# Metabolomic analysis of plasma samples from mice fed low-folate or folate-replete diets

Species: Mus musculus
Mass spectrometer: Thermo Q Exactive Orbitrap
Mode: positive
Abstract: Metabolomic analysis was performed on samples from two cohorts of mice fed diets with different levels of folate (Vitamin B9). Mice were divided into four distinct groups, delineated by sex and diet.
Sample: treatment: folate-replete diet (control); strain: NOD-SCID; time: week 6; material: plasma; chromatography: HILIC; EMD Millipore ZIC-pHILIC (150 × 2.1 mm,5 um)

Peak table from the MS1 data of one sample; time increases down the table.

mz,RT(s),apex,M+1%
121.028,941,8.4e4,-
212.085,943,2.1e5,-
135.096,943,2.1e5,-
86.060,943,1.8e5,-
218.936,943,8.0e4,-
130.050,943,7.8e4,-
141.051,943,7.6e4,-
257.933,945,6.9e5,-
284.870,945,2.9e5,-
142.086,945,8.8e4,-
262.888,946,5.5e5,-
173.117,946,9.4e4,-
208.154,946,8.5e4,-
337.899,948,2.5e5,-
306.852,949,1.1e5,-
219.174,950,9.5e4,-
342.854,951,1.2e5,-
212.105,952,2.0e5,-
84.081,952,9.3e4,-
219.195,952,8.6e4,-
161.096,952,7.6e4,-
163.075,954,7.7e4,-
135.107,955,2.0e5,-
434.334,955,7.8e4,-
158.118,960,9.5e4,-
135.097,961,1.7e5,-
165.088,961,1.5e5,-
279.159,962,2.3e5,-
239.139,964,4.4e5,-
744.583,964,1.0e5,-
104.071,966,3.5e5,-
212.085,966,2.1e5,-
172.116,966,1.3e5,-
186.124,966,1.1e5,-
130.159,966,1.0e5,-
208.154,966,9.8e4,-
318.938,966,8.3e4,-
219.195,966,7.5e4,-
166.144,967,8.4e4,-
378.900,968,8.7e4,-
212.104,969,2.0e5,-
135.107,969,1.8e5,-
274.931,969,1.3e5,-
311.944,971,1.2e5,-
84.081,971,8.1e4,-
82.014,972,9.1e4,-
142.086,972,8.1e4,-
123.964,973,8.2e4,-
115.075,974,7.6e4,-
171.138,977,1.0e5,-
230.140,978,2.6e5,-
278.903,978,1.0e5,-
131.090,978,9.7e4,-
135.097,981,1.8e5,-
156.077,983,3.7e5,-
149.060,983,1.2e5,-
87.044,983,1.2e5,-
135.096,984,1.9e5,-
135.108,984,8.0e4,-
304.899,985,1.4e5,-
154.044,986,9.6e4,-
212.179,989,7.5e4,-
135.107,991,1.8e5,-
199.169,995,7.9e4,-
194.118,996,2.1e5,-
400.887,996,1.0e5,-
142.086,996,8.2e4,-
135.061,997,9.7e4,-
212.015,997,9.7e4,-
212.085,998,2.6e5,-
135.096,998,2.0e5,-
365.206,998,1.8e5,-
212.177,998,1.1e5,-
382.876,1000,1.5e5,-
125.107,1000,8.8e4,-
135.107,1001,1.6e5,-
375.937,1001,1.1e5,-
212.105,1002,2.3e5,-
233.967,1002,9.7e4,-
228.196,1003,3.0e5,-
212.081,1003,9.3e4,-
173.136,1003,7.5e4,-
126.055,1004,1.0e5,-
133.086,1004,8.1e4,-
193.133,1006,1.3e5,-
226.180,1006,8.3e4,-
146.980,1007,5.6e5,-
135.107,1008,2.0e5,-
193.095,1008,1.8e5,-
351.937,1012,1.4e5,-
261.121,1015,1.1e5,-
452.880,1016,1.3e5,-
214.099,1018,2.6e5,-
212.013,1018,1.1e5,-
208.154,1018,8.6e4,-
110.071,1018,8.0e4,-
277.199,1018,7.8e4,-
168.069,1020,2.8e5,-
155.107,1020,2.6e5,-
327.008,1020,2.2e5,-
